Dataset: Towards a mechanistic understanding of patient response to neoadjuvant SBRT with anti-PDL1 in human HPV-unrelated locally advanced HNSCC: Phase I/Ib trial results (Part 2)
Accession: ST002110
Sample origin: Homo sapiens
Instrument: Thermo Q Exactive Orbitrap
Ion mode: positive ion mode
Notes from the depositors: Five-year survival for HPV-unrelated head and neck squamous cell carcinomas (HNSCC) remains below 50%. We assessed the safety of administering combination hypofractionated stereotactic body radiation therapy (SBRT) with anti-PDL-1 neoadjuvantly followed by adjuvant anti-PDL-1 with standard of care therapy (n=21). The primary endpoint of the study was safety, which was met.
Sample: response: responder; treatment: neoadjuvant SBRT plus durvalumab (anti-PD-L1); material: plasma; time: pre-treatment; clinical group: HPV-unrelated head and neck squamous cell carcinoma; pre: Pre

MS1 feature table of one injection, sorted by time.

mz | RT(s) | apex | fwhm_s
507.911 | 97 | 4.4e4 | 3
638.761 | 97 | 3.4e4 | 15
147.065 | 97 | 2.8e4 | 7
359.369 | 97 | 2.4e4 | 3
112.519 | 97 | 6.4e4 | 2
106.094 | 97 | 5.0e4 | 8
584.816 | 97 | 4.4e4 | 6
127.123 | 97 | 4.0e4 | 15
208.045 | 97 | 3.3e4 | 6
251.074 | 97 | 3.0e4 | 9
209.154 | 97 | 2.9e4 | 2
198.992 | 97 | 2.4e4 | 6
156.981 | 97 | 2.1e4 | 2
102.066 | 98 | 4.1e4 | 7
133.101 | 98 | 3.4e4 | 21
158.081 | 98 | 3.3e4 | 14
959.776 | 98 | 2.8e4 | 8
773.717 | 98 | 2.6e4 | 7
140.011 | 98 | 1.9e4 | 2
69.070 | 98 | 3.8e5 | 14
718.700 | 98 | 1.2e5 | 27
128.107 | 98 | 8.7e4 | 15
110.522 | 98 | 4.4e4 | 11
669.701 | 98 | 3.8e4 | 9
101.096 | 98 | 3.7e4 | 22
727.707 | 98 | 3.7e4 | 8
123.080 | 98 | 3.6e4 | 7
140.082 | 98 | 3.3e4 | 3
620.786 | 98 | 2.8e4 | 2
119.081 | 98 | 2.1e4 | 3
185.128 | 98 | 1.8e4 | 4
292.912 | 98 | 1.5e5 | 26
122.547 | 98 | 4.3e4 | 1
248.042 | 98 | 3.6e4 | 5
79.018 | 98 | 3.2e4 | 4
771.770 | 98 | 3.1e4 | 2
710.729 | 98 | 2.9e4 | 5
159.102 | 98 | 2.7e4 | 1
211.169 | 98 | 2.7e4 | 8
750.749 | 98 | 2.5e4 | 4
687.863 | 98 | 2.5e4 | 6
97.040 | 98 | 2.2e4 | 9
193.060 | 98 | 2.0e4 | 5
150.027 | 99 | 6.6e4 | 11
158.154 | 99 | 5.7e4 | 36
236.039 | 99 | 3.9e4 | 6
213.185 | 99 | 2.8e4 | 7
250.147 | 99 | 2.5e4 | 6
165.091 | 99 | 2.1e4 | 3
205.086 | 99 | 6.8e4 | 9
125.060 | 99 | 2.6e4 | 15
254.113 | 99 | 2.3e4 | 3
123.117 | 99 | 2.0e4 | 4
173.117 | 99 | 2.3e4 | 7
172.169 | 99 | 1.9e4 | 2
381.013 | 100 | 3.5e4 | 3
207.016 | 100 | 3.0e4 | 4
142.984 | 100 | 2.7e4 | 5
99.044 | 100 | 9.9e4 | 56
175.024 | 100 | 4.0e4 | 5
108.517 | 100 | 1.8e5 | 10
99.013 | 100 | 4.8e4 | 4
122.534 | 100 | 3.5e4 | 5
135.970 | 100 | 3.4e4 | 6
163.965 | 100 | 3.0e4 | 11
115.039 | 100 | 2.9e4 | 4
224.128 | 100 | 2.9e4 | 5
750.694 | 100 | 2.3e4 | 7
197.117 | 100 | 2.2e4 | 3
172.977 | 101 | 7.2e4 | 11
193.034 | 101 | 7.1e4 | 5
245.034 | 101 | 4.3e4 | 7
237.954 | 101 | 2.8e4 | 2
127.967 | 101 | 2.5e4 | 2
378.378 | 101 | 2.5e4 | 5
199.988 | 101 | 3.7e5 | 12
210.061 | 101 | 3.1e5 | 6
291.951 | 101 | 6.2e4 | 7
747.698 | 101 | 5.3e4 | 8
147.029 | 101 | 4.1e4 | 6
143.997 | 101 | 3.6e4 | 7
707.669 | 101 | 3.6e4 | 6
139.003 | 101 | 3.4e4 | 4
152.938 | 101 | 3.1e4 | 3
189.959 | 101 | 2.9e4 | 3
183.138 | 101 | 2.4e4 | 3
197.153 | 101 | 2.1e4 | 5
194.117 | 102 | 2.7e5 | 2
90.507 | 102 | 1.5e5 | 4
757.727 | 102 | 9.2e4 | 16
759.697 | 102 | 8.5e4 | 25
227.982 | 102 | 7.5e4 | 12
214.003 | 102 | 3.5e4 | 5
658.739 | 102 | 3.0e4 | 5
732.705 | 102 | 2.6e4 | 3
713.703 | 102 | 2.3e4 | 2
114.971 | 102 | 2.3e4 | 3
376.379 | 102 | 2.5e4 | 4
129.102 | 102 | 8.5e4 | 1
247.166 | 102 | 8.5e4 | 2
127.039 | 102 | 5.4e4 | 3
375.379 | 102 | 4.2e4 | 3
294.101 | 102 | 3.2e4 | 6
235.092 | 102 | 3.0e4 | 5
219.019 | 102 | 2.7e4 | 6
201.076 | 103 | 1.7e5 | 1
313.426 | 103 | 1.4e5 | 20
98.984 | 103 | 1.2e5 | 10
328.160 | 103 | 7.3e4 | 1
511.201 | 103 | 6.9e4 | 2
275.112 | 103 | 6.3e4 | 1
254.123 | 103 | 6.2e4 | 1
731.856 | 103 | 5.8e4 | 2
759.726 | 103 | 3.8e4 | 8
195.123 | 103 | 3.5e5 | 2
220.118 | 103 | 5.8e4 | 2
88.503 | 103 | 3.3e4 | 8
377.377 | 103 | 3.3e5 | 24
521.901 | 103 | 1.9e5 | 2
243.099 | 103 | 1.9e5 | 1
164.136 | 103 | 8.4e4 | 13
165.112 | 103 | 7.5e4 | 2
748.698 | 103 | 6.9e4 | 9
224.988 | 103 | 4.5e4 | 3
504.874 | 103 | 4.4e4 | 1
121.023 | 103 | 4.0e4 | 8
773.748 | 103 | 3.8e4 | 11
119.957 | 103 | 3.2e4 | 3
145.979 | 104 | 3.1e5 | 1
189.979 | 104 | 3.0e5 | 1
191.978 | 104 | 1.5e5 | 2
147.977 | 104 | 1.2e5 | 2
148.953 | 104 | 1.1e5 | 1
232.027 | 104 | 9.3e4 | 2
391.284 | 104 | 8.8e4 | 12
125.986 | 104 | 8.4e4 | 3
151.112 | 104 | 6.0e4 | 13
79.498 | 104 | 5.3e4 | 7
125.964 | 104 | 3.9e4 | 7
354.012 | 104 | 3.8e4 | 8
150.128 | 104 | 3.0e5 | 3
137.987 | 104 | 2.5e5 | 6
201.008 | 104 | 2.5e5 | 6
126.091 | 104 | 1.7e5 | 2
111.984 | 104 | 1.6e5 | 7
152.995 | 104 | 1.0e5 | 4
100.967 | 104 | 7.7e4 | 9
154.967 | 104 | 7.3e4 | 9
120.025 | 104 | 6.8e4 | 10
125.529 | 104 | 4.6e4 | 5
172.152 | 104 | 4.6e4 | 6
203.994 | 104 | 4.1e4 | 2
235.169 | 104 | 3.5e4 | 6
130.065 | 104 | 3.1e5 | 1
128.951 | 104 | 3.0e5 | 9
794.841 | 104 | 2.6e5 | 2
206.095 | 104 | 2.5e5 | 1
283.175 | 104 | 2.4e5 | 2
126.972 | 104 | 2.3e5 | 16
143.073 | 104 | 2.3e5 | 1
215.016 | 104 | 2.1e5 | 7
107.070 | 104 | 2.0e5 | 66
195.113 | 104 | 1.6e5 | 2
142.065 | 104 | 1.6e5 | 1
169.977 | 104 | 1.5e5 | 8
180.159 | 104 | 1.4e5 | 3
151.096 | 104 | 1.3e5 | 9
182.069 | 104 | 1.2e5 | 1
203.091 | 104 | 9.5e4 | 2
165.031 | 104 | 9.1e4 | 46
136.112 | 104 | 7.8e4 | 4
112.967 | 104 | 7.3e4 | 4
301.140 | 104 | 6.8e4 | 2
782.817 | 104 | 5.6e4 | 1
224.128 | 104 | 5.4e4 | 2
183.988 | 104 | 5.3e4 | 6
142.123 | 104 | 5.3e4 | 4
149.988 | 104 | 4.8e4 | 3
347.012 | 104 | 4.4e4 | 2
228.232 | 104 | 3.7e4 | 10
142.987 | 104 | 3.4e4 | 5
300.201 | 105 | 4.2e5 | 1
286.035 | 105 | 3.2e5 | 2
169.047 | 105 | 3.2e5 | 1
242.011 | 105 | 2.9e5 | 2
246.006 | 105 | 2.5e5 | 2
287.033 | 105 | 1.7e5 | 2
283.014 | 105 | 1.5e5 | 2
287.008 | 105 | 1.2e5 | 2
98.961 | 105 | 8.9e4 | 7
259.013 | 105 | 8.3e4 | 2
283.037 | 105 | 7.2e4 | 1
226.038 | 105 | 7.1e4 | 1
241.014 | 105 | 5.8e4 | 2
167.070 | 105 | 3.6e4 | 2
510.862 | 105 | 2.2e5 | 1
235.070 | 105 | 1.1e5 | 1
172.975 | 105 | 1.0e5 | 4
448.196 | 105 | 1.0e5 | 1
151.075 | 105 | 9.9e4 | 2
324.216 | 105 | 8.2e4 | 2
445.861 | 105 | 5.4e4 | 3
276.980 | 105 | 5.1e4 | 1
175.954 | 105 | 4.3e5 | 4
174.957 | 105 | 3.7e5 | 3
346.009 | 105 | 3.0e5 | 7
167.013 | 105 | 2.8e5 | 4
270.191 | 105 | 2.6e5 | 1
179.128 | 105 | 2.5e5 | 1
172.956 | 105 | 2.2e5 | 3
158.118 | 105 | 1.6e5 | 2
217.107 | 105 | 1.6e5 | 11
143.107 | 105 | 1.4e5 | 1
88.112 | 105 | 1.3e5 | 10
213.983 | 105 | 1.2e5 | 3
228.007 | 105 | 1.1e5 | 3
123.040 | 105 | 1.1e5 | 4
199.096 | 105 | 1.0e5 | 2
153.091 | 105 | 9.2e4 | 2
155.107 | 105 | 8.8e4 | 2
188.978 | 105 | 8.3e4 | 2
132.957 | 105 | 8.3e4 | 11
199.029 | 105 | 8.1e4 | 4
165.983 | 105 | 7.5e4 | 4
349.007 | 105 | 7.3e4 | 3
99.959 | 105 | 7.2e4 | 8
125.096 | 105 | 6.9e4 | 2
174.112 | 105 | 6.3e4 | 1
290.978 | 105 | 6.3e4 | 3
166.991 | 105 | 6.3e4 | 3
168.999 | 105 | 5.8e4 | 3
125.071 | 105 | 5.8e4 | 8
190.979 | 105 | 5.7e4 | 4
178.949 | 105 | 5.7e4 | 3
95.060 | 105 | 5.6e4 | 2
164.067 | 105 | 5.5e4 | 3
97.991 | 105 | 5.2e4 | 6
81.070 | 105 | 5.0e4 | 6
195.993 | 106 | 3.8e5 | 5
141.994 | 106 | 3.3e5 | 4
508.846 | 106 | 2.7e5 | 1
242.034 | 106 | 2.1e5 | 4
217.979 | 106 | 1.6e5 | 2
183.020 | 106 | 1.4e5 | 3
176.953 | 106 | 1.3e5 | 3
181.988 | 106 | 1.3e5 | 3
138.995 | 106 | 1.3e5 | 3
98.013 | 106 | 1.2e5 | 5
134.060 | 106 | 1.1e5 | 2
167.107 | 106 | 1.1e5 | 3
150.996 | 106 | 1.1e5 | 4
151.035 | 106 | 1.0e5 | 4
139.087 | 106 | 1.0e5 | 2
124.956 | 106 | 1.0e5 | 3
190.050 | 106 | 9.6e4 | 2
173.081 | 106 | 9.5e4 | 3
224.011 | 106 | 9.0e4 | 3
160.983 | 106 | 8.9e4 | 4
112.518 | 106 | 8.9e4 | 3
200.012 | 106 | 8.1e4 | 2
108.023 | 106 | 8.0e4 | 3
115.075 | 106 | 7.8e4 | 4
182.022 | 106 | 7.6e4 | 1
155.993 | 106 | 7.3e4 | 3
156.102 | 106 | 6.8e4 | 2
99.014 | 106 | 5.2e4 | 5
95.085 | 106 | 4.9e4 | 23
200.018 | 106 | 4.8e4 | 3
165.091 | 106 | 4.4e4 | 2
241.203 | 106 | 4.2e5 | 1
737.619 | 106 | 4.2e5 | 1
664.058 | 106 | 3.6e5 | 2
829.821 | 106 | 3.5e5 | 1
737.395 | 106 | 2.3e5 | 2
664.259 | 106 | 2.1e5 | 2
89.060 | 106 | 1.5e5 | 14
213.112 | 106 | 1.3e5 | 1
176.143 | 106 | 1.1e5 | 2
171.034 | 106 | 8.2e4 | 3
737.508 | 106 | 3.6e5 | 2
663.957 | 106 | 3.6e5 | 1
664.158 | 106 | 3.4e5 | 1
287.100 | 106 | 3.4e5 | 1
829.695 | 106 | 3.1e5 | 1
340.259 | 106 | 2.6e5 | 1
197.128 | 107 | 2.8e5 | 2
453.343 | 107 | 2.7e5 | 2
311.205 | 107 | 2.0e5 | 3
112.520 | 107 | 1.8e5 | 5
948.222 | 107 | 1.4e5 | 1
250.165 | 107 | 1.2e5 | 2
211.115 | 107 | 2.6e5 | 2
299.045 | 107 | 2.5e5 | 2
123.080 | 107 | 1.5e5 | 6
189.148 | 107 | 1.1e5 | 1
300.029 | 107 | 4.0e5 | 2
243.063 | 107 | 3.8e5 | 2
300.052 | 107 | 3.7e5 | 2
372.259 | 107 | 3.5e5 | 1
171.138 | 107 | 2.8e5 | 2
141.091 | 107 | 2.7e5 | 2
318.957 | 107 | 2.0e5 | 2
445.861 | 107 | 2.0e5 | 2
416.285 | 107 | 1.9e5 | 1
432.202 | 107 | 2.5e5 | 1
185.165 | 107 | 1.9e5 | 2
180.065 | 108 | 2.7e5 | 2
803.250 | 108 | 2.4e5 | 2
959.494 | 108 | 2.2e5 | 2
85.078 | 108 | 1.8e5 | 6
174.185 | 108 | 1.7e5 | 1
213.141 | 108 | 1.4e5 | 1
281.195 | 108 | 4.3e5 | 1
146.060 | 108 | 2.7e5 | 2
237.169 | 108 | 2.3e5 | 1
257.167 | 108 | 2.0e5 | 2
152.071 | 108 | 1.3e5 | 5
183.102 | 108 | 1.2e5 | 4
151.075 | 108 | 1.0e5 | 4
242.034 | 108 | 8.4e4 | 3
386.274 | 108 | 4.2e5 | 2
342.248 | 108 | 3.8e5 | 1
123.040 | 108 | 1.3e5 | 3
204.105 | 108 | 1.2e5 | 1
124.956 | 108 | 1.0e5 | 3
200.018 | 108 | 1.0e5 | 2
102.055 | 108 | 8.1e4 | 5
141.989 | 108 | 7.7e4 | 3
200.972 | 108 | 7.1e4 | 3
211.144 | 109 | 3.6e5 | 2
201.112 | 109 | 3.1e5 | 2
242.153 | 109 | 2.8e5 | 1
207.101 | 109 | 2.8e5 | 2
430.300 | 109 | 2.8e5 | 1
110.522 | 109 | 1.9e5 | 5
332.243 | 109 | 1.7e5 | 1
204.123 | 109 | 1.7e5 | 2
241.104 | 109 | 1.7e5 | 1
98.013 | 109 | 1.6e5 | 3
518.352 | 109 | 1.2e5 | 1
93.037 | 109 | 1.2e5 | 3
171.099 | 109 | 9.4e4 | 4
90.526 | 109 | 8.8e4 | 3
209.078 | 109 | 8.8e4 | 1
257.138 | 109 | 8.7e4 | 2
171.034 | 109 | 8.4e4 | 3
637.761 | 109 | 8.0e4 | 3
130.008 | 109 | 7.9e4 | 2
169.977 | 109 | 7.7e4 | 3
130.086 | 109 | 7.3e4 | 3
377.377 | 109 | 5.8e4 | 2
102.034 | 109 | 4.0e5 | 8
89.507 | 109 | 2.7e5 | 5
155.118 | 109 | 2.7e5 | 2
91.504 | 109 | 2.2e5 | 4
225.112 | 109 | 1.3e5 | 4
224.011 | 109 | 1.2e5 | 4
98.961 | 109 | 1.0e5 | 3
227.175 | 109 | 7.3e4 | 2
237.020 | 109 | 7.0e4 | 2
168.999 | 109 | 6.9e4 | 2
140.951 | 109 | 6.7e4 | 2
562.379 | 109 | 6.5e4 | 1
226.012 | 109 | 4.0e5 | 3
227.010 | 109 | 3.2e5 | 3
514.264 | 109 | 2.9e5 | 1
172.133 | 109 | 2.5e5 | 2
218.978 | 109 | 2.1e5 | 3
200.012 | 109 | 1.9e5 | 3
497.237 | 109 | 1.8e5 | 1
139.018 | 109 | 1.7e5 | 8
143.981 | 109 | 1.5e5 | 4
132.035 | 109 | 1.5e5 | 3
242.982 | 109 | 1.5e5 | 3
88.112 | 109 | 1.4e5 | 4
160.984 | 109 | 1.3e5 | 4
303.195 | 109 | 1.2e5 | 1
141.959 | 109 | 1.1e5 | 3
100.513 | 109 | 1.0e5 | 5
194.975 | 109 | 9.2e4 | 4
182.012 | 109 | 8.5e4 | 3
165.091 | 109 | 8.5e4 | 4
116.524 | 109 | 8.4e4 | 2
299.148 | 109 | 7.8e4 | 6
188.978 | 109 | 7.6e4 | 2
89.008 | 109 | 6.7e4 | 6
178.949 | 109 | 6.7e4 | 2
112.967 | 109 | 6.5e4 | 3
99.959 | 109 | 5.9e4 | 2
195.020 | 109 | 5.4e4 | 2
272.164 | 110 | 3.7e5 | 1
198.017 | 110 | 3.5e5 | 4
134.060 | 110 | 3.2e5 | 3
186.221 | 110 | 3.1e5 | 1
196.017 | 110 | 3.1e5 | 3
153.993 | 110 | 3.0e5 | 4
185.114 | 110 | 2.9e5 | 1
217.979 | 110 | 2.9e5 | 3
172.956 | 110 | 2.7e5 | 3
124.087 | 110 | 2.7e5 | 7
